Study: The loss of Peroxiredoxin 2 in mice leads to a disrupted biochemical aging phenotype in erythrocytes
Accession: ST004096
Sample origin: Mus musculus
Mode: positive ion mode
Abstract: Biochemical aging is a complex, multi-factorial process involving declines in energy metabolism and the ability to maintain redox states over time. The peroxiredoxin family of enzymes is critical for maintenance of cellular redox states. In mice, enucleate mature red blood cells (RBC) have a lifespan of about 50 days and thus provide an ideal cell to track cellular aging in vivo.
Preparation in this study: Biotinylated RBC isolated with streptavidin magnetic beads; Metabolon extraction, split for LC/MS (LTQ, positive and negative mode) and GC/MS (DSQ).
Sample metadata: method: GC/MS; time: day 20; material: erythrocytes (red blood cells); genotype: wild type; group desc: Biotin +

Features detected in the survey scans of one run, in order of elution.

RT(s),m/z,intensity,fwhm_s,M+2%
1074,266.1,8.9e4,1,-
1074,134.4,7.8e4,1,-
1074,414.9,7.6e4,2,-
1074,205.2,1.3e5,4,-
1074,219.1,6.2e4,1,-
1074,72.3,1.5e5,3,-
1074,76.9,6.6e4,3,-
1075,264.8,1.5e5,2,-
1075,251.1,9.4e4,3,-
1075,146.5,1.4e5,2,-
1075,326.0,1.1e5,4,-
1075,204.8,1.1e5,1,-
1075,203.9,8.4e4,4,-
1075,295.3,8.6e4,2,-
1076,194.0,8.0e4,1,-
1076,120.2,6.6e4,1,-
1076,197.2,5.9e4,2,-
1076,177.2,8.6e4,2,-
1076,55.1,6.2e4,4,-
1076,146.0,9.4e4,2,-
1076,415.1,1.1e5,2,-
1076,163.1,8.1e4,4,-
1077,205.8,2.1e5,2,-
1077,340.3,9.0e4,2,-
1077,203.2,5.9e4,2,-
1077,356.1,7.1e4,2,-
1077,324.6,1.1e5,3,-
1077,399.6,6.2e4,1,-
1077,78.0,5.9e4,2,-
1077,59.1,9.4e4,5,-
1077,268.2,9.1e4,2,-
1077,118.5,9.1e4,2,-
1078,190.5,1.3e5,2,-
1078,326.1,7.9e4,2,-
1078,398.9,5.9e4,2,-
1079,133.6,7.1e4,2,-
1079,72.0,8.9e4,3,-
1080,295.2,9.5e4,2,-
1081,97.2,8.5e4,1,-
1081,81.9,7.3e4,2,-
